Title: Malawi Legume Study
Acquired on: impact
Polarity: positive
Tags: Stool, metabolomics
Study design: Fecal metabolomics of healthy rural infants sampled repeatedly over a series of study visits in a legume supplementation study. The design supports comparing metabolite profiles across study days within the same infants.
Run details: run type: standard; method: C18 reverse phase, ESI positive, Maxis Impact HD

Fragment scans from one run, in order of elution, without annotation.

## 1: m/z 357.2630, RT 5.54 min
minor:
138.9841	149.0651	167.0230	174.0253	191.1561	196.8980	197.0254	220.8838	293.2155	300.9667	312.8784	345.1920	355.2841
dominant:
357.2617

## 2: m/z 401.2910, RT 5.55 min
major:
143.0052	151.9803	193.1978	223.0140	243.9372	259.2228	274.1428	346.2875	354.8978	366.9966
dominant:
115.9614	177.0031	309.9405	399.3016

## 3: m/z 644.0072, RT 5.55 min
minor:
102.0556	265.2851	335.0145	339.1161	448.7910	489.0695	518.0175	569.4484	569.5253	620.1365	638.0020	641.9682
major:
641.0048
dominant:
644.0086

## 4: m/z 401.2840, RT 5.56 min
minor:
113.9653	115.9577	133.1025	219.9941	307.6720	341.9924	376.4068	380.9497	386.1495
major:
133.9738	367.0004	377.0066	387.0007
dominant:
401.2886

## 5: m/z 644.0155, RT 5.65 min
dominant:
120.0849	264.2835	268.0538	279.9483	325.1692	376.2722	383.0403	405.9709	425.8532	507.7469	602.0348	641.0212	641.4483	641.4958

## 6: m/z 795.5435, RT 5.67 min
trace:
234.9610	421.0388	479.4980	481.2070	508.3459	596.0714	597.9607	602.0235	742.0657	773.5592	777.3027	791.5593	792.5901
dominant:
795.5422

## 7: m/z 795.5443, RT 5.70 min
trace:
129.1024	329.1885	381.2473	442.4849	452.2289	561.2131	580.9957	729.9674	746.4825	752.0172	770.3026	776.5688
minor:
538.5129
dominant:
795.5427

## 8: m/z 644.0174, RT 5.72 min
trace:
231.0862	256.2704
minor:
135.1179	208.8925	263.0891	328.9060	377.1210	489.8979	570.1473	591.4578	600.5517	607.9604	625.0599
dominant:
644.0081

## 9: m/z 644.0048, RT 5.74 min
trace:
132.9291	194.1263
minor:
80.9462	166.1300	270.9188	317.0648	317.9528	344.8785	439.1545	475.1851	583.2758	617.0234	641.0033
dominant:
644.0132

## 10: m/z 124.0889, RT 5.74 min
minor:
108.0447
dominant:
124.0875

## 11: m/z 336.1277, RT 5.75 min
major:
253.1530	314.0495
dominant:
139.0194	172.0117	226.9859	231.0526	275.1701	277.0011	279.9809	289.9631	330.1907	333.9745

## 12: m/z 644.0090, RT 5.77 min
minor:
133.0839	261.1034	263.1879	450.9521	458.9893	489.1151	540.5071	541.2383	577.0901	592.0262	602.0240	640.9551	641.3445
dominant:
644.0090

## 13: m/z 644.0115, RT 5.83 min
minor:
207.0152	215.1420	274.0830	292.1300	300.8557	307.9488	318.9315	468.9008	484.9306	546.9811	572.4639	629.5250	639.5618
dominant:
644.0082

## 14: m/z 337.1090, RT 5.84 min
trace:
112.9882	136.0785	136.1253	166.0818	177.0057	205.0748	219.0927	223.1991	233.0662	256.1060	304.9365	335.1148
minor:
273.2436
dominant:
337.1068

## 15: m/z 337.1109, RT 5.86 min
major:
140.0635	199.1456	214.9818	225.1285	240.9158	247.0840	270.8670	273.1041	324.8262
dominant:
148.0103	195.1188	280.1396	300.1664

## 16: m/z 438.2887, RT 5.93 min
minor:
98.9740	172.9402	200.0850	213.0472	224.1287	369.1979	373.4419	378.9938	399.0614	414.0288	418.9529	435.7897	436.0440
dominant:
438.2859

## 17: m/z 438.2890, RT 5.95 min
minor:
84.9583	209.0659	216.9499	233.1768	244.9222	248.9172	257.9379	289.0289	358.0085	358.7211	391.0535	400.4276	430.4620
dominant:
438.2916

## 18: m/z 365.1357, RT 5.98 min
minor:
160.9929	165.0539	175.8592	185.0002	250.9700	254.9669	258.9663	282.0208	295.1547	298.1649	299.9637	348.1274	357.6544
dominant:
365.1365

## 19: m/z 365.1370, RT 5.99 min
minor:
116.0122	190.9545	195.9864	233.1471	265.1456	295.9962	296.9652	331.0762	344.8188	344.9667	345.1723	347.1748	349.2232
dominant:
365.1382

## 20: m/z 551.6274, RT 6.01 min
dominant:
207.9995	242.2839	255.0973	298.3533	347.9385	367.3214	375.1550	381.0423	432.8653	486.8187	499.0112	510.0208	524.0861	527.4944

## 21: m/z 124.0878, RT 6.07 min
minor:
124.0630
major:
123.0922
dominant:
124.0871

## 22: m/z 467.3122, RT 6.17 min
trace:
452.8456
minor:
115.0739	116.0042	117.0905	118.0984	131.0043	251.0133	283.9613	351.9814	397.1871	407.2710	437.9793	464.3025
dominant:
467.3089

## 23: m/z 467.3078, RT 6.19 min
minor:
172.9558	184.0679	249.1045	277.9300	291.8886	356.9860	367.0371	392.1560	423.9789	443.9650	447.3188	454.9266	464.2977
dominant:
467.3112

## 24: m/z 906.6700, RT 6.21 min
major:
117.0898	179.0178	360.9307	466.9769	476.8744	547.1672	558.8638	659.0737	691.2824	754.9622	770.1628	803.7369
dominant:
903.5839	906.6735

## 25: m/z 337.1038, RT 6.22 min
trace:
142.9369	203.9665	219.1368	242.0170	250.9030	261.0494	296.9535	334.9797	335.2229
dominant:
337.1042

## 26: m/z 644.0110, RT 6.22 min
minor:
126.9640	354.9888	357.2420	381.0596	399.3432	410.9193	460.8401	473.8626	512.5287	538.9780	547.0709	591.3976	602.0239
dominant:
644.0065

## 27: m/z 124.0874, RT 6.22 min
minor:
84.9597
dominant:
124.0858

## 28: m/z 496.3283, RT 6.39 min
trace:
85.1053	394.2366	447.8622	462.2569	485.3390
minor:
117.0882	139.0778	157.1038	251.0503	313.2691	414.9960	429.2624	494.5712
dominant:
496.3315

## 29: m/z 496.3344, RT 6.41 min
trace:
81.0261	186.0543	194.9855	197.1432	494.0566
minor:
89.0428	101.0794	198.0063	313.2776	432.1849	493.3239	493.8182	494.5626
dominant:
496.3293

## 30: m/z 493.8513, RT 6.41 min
major:
104.1031	117.0921	123.0830	127.0662	244.1682	290.8354	331.2130	331.2374	361.0461	374.1964	431.1971	474.7441	486.3199
dominant:
186.1252

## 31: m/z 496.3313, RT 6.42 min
trace:
104.1053	115.0061	169.0352	175.1279	215.1417	238.9640	290.1481	313.2662	437.1822	476.5002	487.3341	494.3220
minor:
117.0892
dominant:
496.3289

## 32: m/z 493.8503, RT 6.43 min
dominant:
117.0911	133.0854	157.1006	215.1431	233.0374	242.0389	250.0774	261.1314	311.2717	332.1931	353.3212	370.7429	388.2288	402.1114

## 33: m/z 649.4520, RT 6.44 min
minor:
147.0775	224.9851	262.9757	317.0443	328.6968	388.8952	474.4908	508.5315	532.0439	618.7817	624.8306	627.0552	646.0602
dominant:
649.4484

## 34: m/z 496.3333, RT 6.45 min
trace:
210.9193	244.9369	327.1927	338.1859	482.4080	490.8287	493.3286	494.5676
minor:
186.1245	233.1759	313.2746	396.7820	493.8236
dominant:
496.3307

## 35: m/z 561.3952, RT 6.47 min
minor:
128.9970	220.9334	242.2855	281.8953	288.8433	314.0195	334.9399	338.1017	397.3802	408.0263	454.2790	537.5336	541.2915
dominant:
561.3973

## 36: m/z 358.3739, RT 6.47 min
dominant:
106.0862	123.1181	133.0323	183.0227	195.0841	207.1137	229.0705	257.0631	276.9490	296.9828	319.2298	340.2186	340.3556	344.1647

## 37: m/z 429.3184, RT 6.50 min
minor:
123.0801	191.1744	192.9675	225.1325	226.9409	246.9920	265.1627	316.8443	386.2430	397.9971	399.3172	423.1588	427.3156
dominant:
429.3172

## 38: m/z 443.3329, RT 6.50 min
minor:
82.9437	109.0980	128.9476	162.9189	217.0001	246.9259	257.2071	265.0097	370.3463	376.7150	380.2686	406.0571	438.0583
dominant:
443.3355

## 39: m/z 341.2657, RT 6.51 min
minor:
95.0148	138.9955	152.9765	179.1432	191.9725	234.9924	240.2224	266.0454	266.9446	270.9648	281.1380	286.6924	294.7318
dominant:
341.2705

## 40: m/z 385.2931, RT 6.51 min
minor:
105.0691	167.9398	169.0187	194.9500	226.2126	255.9665	257.1018	283.1362	289.1507	290.9883	355.9150	362.2355	380.8375
dominant:
385.2943

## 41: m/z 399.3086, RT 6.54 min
minor:
83.0860	115.9633	140.0750	180.9265	231.9248	247.9337	279.0439	283.2670	335.9972	340.2221	355.2156	367.9980	378.0032
dominant:
399.3051

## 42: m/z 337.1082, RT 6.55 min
trace:
82.9438	123.0419	178.0128	208.9517	291.1892	295.2242	319.2736	333.8284	335.2222
minor:
171.0970	220.0269	221.0351	291.2601
dominant:
337.1065

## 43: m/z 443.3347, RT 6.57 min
trace:
217.9241	304.0644	373.9648	393.9657
minor:
110.0807	116.0062	173.0658	319.9232	331.1825	339.2271	357.1924	396.1185	419.6509
dominant:
443.3347

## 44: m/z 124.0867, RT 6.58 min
trace:
99.9406
dominant:
124.0870

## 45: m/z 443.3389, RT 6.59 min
trace:
254.8866	334.2013
minor:
184.0748	185.1227	222.9490	294.9446	302.0230	337.1865	351.9939	374.1519	383.2213	400.3033	441.2438
dominant:
443.3346

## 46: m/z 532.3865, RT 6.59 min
minor:
258.9310	263.0589	281.0202	375.0036	402.0984	462.8005	467.5526	483.0028	489.0176	495.3555	496.3608	500.8718
major:
214.1216
dominant:
532.3916

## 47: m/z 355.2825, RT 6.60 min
trace:
77.0070	93.0358	177.1316	302.9433	332.0594
minor:
95.0178	184.0757	233.0315	292.9391	313.2890	327.9163	331.3012	349.3078
dominant:
355.2817

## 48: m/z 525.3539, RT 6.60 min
minor:
81.0297	88.0376	245.8013	267.2647	341.2698	342.3142	354.2100	396.9364	421.2748	459.0380	509.3958	522.5938
major:
341.3091
dominant:
525.3531

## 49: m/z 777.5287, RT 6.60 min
minor:
157.0078	357.2356	383.9649	401.2088	403.1851	432.2419	533.0220	598.3093	630.8394	644.0299	645.9971	751.8720	774.6023
dominant:
777.5303

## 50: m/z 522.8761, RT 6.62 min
major:
81.0297	106.0522	136.9345	173.0301	216.1817	233.1738	293.8317	301.1733	421.2529	421.2821	439.9232	463.2709	482.2325
dominant:
341.3011

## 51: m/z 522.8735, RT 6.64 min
major:
81.0357	99.0834	106.0509	117.0889	175.1313	215.1414	233.1811	311.1640	313.9885	421.2603	467.2697	509.4132
dominant:
186.1257	341.3071

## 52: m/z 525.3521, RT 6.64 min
trace:
175.1317	233.1844	327.2125	507.8451	509.3056
minor:
117.0913	342.3050	421.2716	423.2988	509.4086	522.6072	523.6035
major:
341.3069
dominant:
525.3530

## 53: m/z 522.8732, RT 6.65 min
major:
89.0605	106.0476	117.0658	117.0906	137.1043	175.1286	191.0681	311.2650	339.2842	421.9848	441.8694	459.4165	509.4054
dominant:
341.3028

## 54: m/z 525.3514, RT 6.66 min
trace:
173.0241	176.1411	260.0562	511.4039
minor:
89.0602	106.0516	117.0873	175.1280	339.2857	421.2697	508.3082	522.5989
major:
341.3042
dominant:
525.3517

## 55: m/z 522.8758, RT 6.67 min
dominant:
106.0459	117.0871	133.0845	186.1296	232.1593	233.1678	255.1546	329.0092	336.1353	339.2897	341.3200	392.2198	468.2042	509.3976

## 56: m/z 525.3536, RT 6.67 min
trace:
342.3090	493.3205
minor:
88.0423	106.0475	117.0898	133.0859	186.1154	327.1979	354.2948	508.3034	523.5990
major:
341.3078	522.5942
dominant:
525.3527

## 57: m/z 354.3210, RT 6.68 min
major:
164.1129	331.2506
dominant:
96.0154	149.0953	184.0795	187.0769	212.0860	226.9492	269.9365	313.2930	331.3051	332.3056	337.2041	345.8398

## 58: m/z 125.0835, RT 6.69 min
major:
102.9737	116.9656	120.9540
dominant:
84.9580

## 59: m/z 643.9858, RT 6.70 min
major:
339.9190
dominant:
137.0201	162.0027	190.0486	248.8218	251.1266	254.0023	313.2635	365.0054	376.7736	499.0938	588.0181	590.0528	599.0004

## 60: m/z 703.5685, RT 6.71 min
minor:
86.0963	98.9873	166.0518	185.0708	207.1252	445.9769	456.3484	563.4970	565.5349	566.5767	644.0172	662.5314
major:
703.5773
dominant:
184.0724

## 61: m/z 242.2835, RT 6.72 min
minor:
84.9590	85.0972	86.1033	98.9886	170.2003	172.9734	174.0654	176.0292	194.9259	196.0233	197.0120	217.0784	234.9802
dominant:
242.2868

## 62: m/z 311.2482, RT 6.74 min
dominant:
93.0711	107.9661	116.9978	133.0851	149.0648	157.0699	175.1266	228.1607	243.9612	244.9782	270.3252	289.2145	309.1581	309.3358

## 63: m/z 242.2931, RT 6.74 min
major:
114.9216	160.9451	180.0169
dominant:
85.1008	98.1068	135.0068	159.0658	213.0135

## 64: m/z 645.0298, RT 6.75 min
major:
317.0598
dominant:
247.0826	260.0800	264.9436	265.2729	330.1356	337.1892	378.1773	412.9446	539.2784	543.3724	552.3186	604.5190	611.0748

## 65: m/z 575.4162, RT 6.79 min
minor:
82.0759	161.1300	253.1952	337.1171	424.9413	427.2235	515.1640	515.3126	571.9079	572.4478	573.0938	573.4047
major:
572.0285
dominant:
575.4152

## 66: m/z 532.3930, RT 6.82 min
major:
99.0791	164.9627	194.9918	196.9212	204.1513	233.1763	273.0983	368.2851	394.2252	454.0243	491.2245	529.2890
dominant:
175.1316	532.3919

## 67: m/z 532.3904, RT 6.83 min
major:
234.1712	235.1774	349.2550	371.2566	406.8216	418.0784	451.2059	485.2726	529.2244	532.3896
dominant:
117.0899	146.1172	175.1335	233.1744

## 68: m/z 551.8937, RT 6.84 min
minor:
349.2646
major:
81.0318	82.9429	118.0920	250.1078	252.1440	291.2159	298.3400	329.3780	367.3336	370.0473	371.1730	507.6839
dominant:
117.0911

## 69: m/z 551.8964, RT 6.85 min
major:
117.0887	159.1284	176.1310	244.1730	262.0479	332.8499	421.1631	495.2446	534.7193	550.2092
dominant:
140.0721	175.1315	186.1249	298.3450

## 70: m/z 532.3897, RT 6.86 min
minor:
135.1071	137.1056	155.0163	166.1242	195.1366
major:
99.0822	115.0759	118.0918	176.1398	204.1553	233.1727	349.2697
dominant:
117.0911	175.1307

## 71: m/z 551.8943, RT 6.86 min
major:
117.0601	117.0907	118.0967	270.7162	291.2288	341.3006	360.7509	369.3210	417.3154	456.2596	487.3384	549.9277
dominant:
186.1215	298.3509

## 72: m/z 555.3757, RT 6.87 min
minor:
81.0302	89.0558	216.9236
major:
113.1297	117.0920	131.9718	149.0978	186.1209	314.1363	349.2536	505.9284	521.8898	551.6427
dominant:
555.3738

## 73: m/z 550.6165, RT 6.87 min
major:
120.9651	175.1372	207.9365	232.0087	236.9715	262.1958	298.3472	299.3555	386.7953	487.4731	545.4090	548.3036
dominant:
117.0903	186.1303

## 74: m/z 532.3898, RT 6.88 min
minor:
82.9467	115.0760	137.1037	166.1264	191.1017	194.9709	255.0639	291.2197	349.2690
major:
135.1007	146.1104	175.1319	233.1732
dominant:
117.0896

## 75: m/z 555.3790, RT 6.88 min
dominant:
109.1031	117.0922	141.0720	175.1277	177.0588	186.1139	215.1424	216.9245	273.1125	510.5481	518.2223	547.3449	551.8831	552.6334

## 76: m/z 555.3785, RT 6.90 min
minor:
117.0915	183.2148	243.1634	367.2791	544.3191	548.2714	552.6388
major:
175.1335	244.1690	367.1496	505.3161	544.9202	553.3202
dominant:
555.3796

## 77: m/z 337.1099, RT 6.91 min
major:
333.8798
dominant:
80.9496	159.9710	162.0058	164.0282	200.9057	218.8672	218.9783	235.9779	263.8935	301.1020

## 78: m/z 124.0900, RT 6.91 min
minor:
83.0230	83.0592
dominant:
124.0871

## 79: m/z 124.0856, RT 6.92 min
trace:
84.9608	94.0509
minor:
83.0619
dominant:
124.0868

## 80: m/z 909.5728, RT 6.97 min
minor:
87.0442	90.9766	216.9213	225.9568	300.8187	317.0581	403.0018	405.1030	470.0165	498.1694	807.3579	863.5632	864.5550
dominant:
909.5785

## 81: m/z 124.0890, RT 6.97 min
minor:
82.0664
dominant:
124.0872

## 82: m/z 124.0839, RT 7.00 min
minor:
84.0439
dominant:
124.0858

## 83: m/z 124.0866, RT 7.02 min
minor:
107.0625
dominant:
124.0861

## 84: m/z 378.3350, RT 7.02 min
minor:
158.9505	158.9995	184.0735	195.1226	195.9713	219.9945	236.8580	319.2215	319.2507	320.1463	334.1866	353.2167	354.8739
dominant:
378.3358

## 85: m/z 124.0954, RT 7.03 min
dominant:
83.0616

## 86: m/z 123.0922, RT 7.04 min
dominant:
113.9608

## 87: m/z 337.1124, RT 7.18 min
major:
80.9500	215.9940	277.0932	318.1067
dominant:
121.1013	164.0936	170.0991	180.1048	180.1841	184.8932	189.0007	218.8527	219.8984

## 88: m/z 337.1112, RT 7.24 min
dominant:
207.0981	283.0504	300.1578	335.2279

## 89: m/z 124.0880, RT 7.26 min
trace:
123.0573
minor:
123.0929	124.0448
dominant:
124.0872

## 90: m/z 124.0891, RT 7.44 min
trace:
82.0644	107.0618
dominant:
124.0873

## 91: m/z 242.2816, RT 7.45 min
minor:
80.9523	85.1058	99.1160	158.0395	162.0726	167.1023	225.1895	226.1173	227.1337	237.9817
dominant:
242.2844
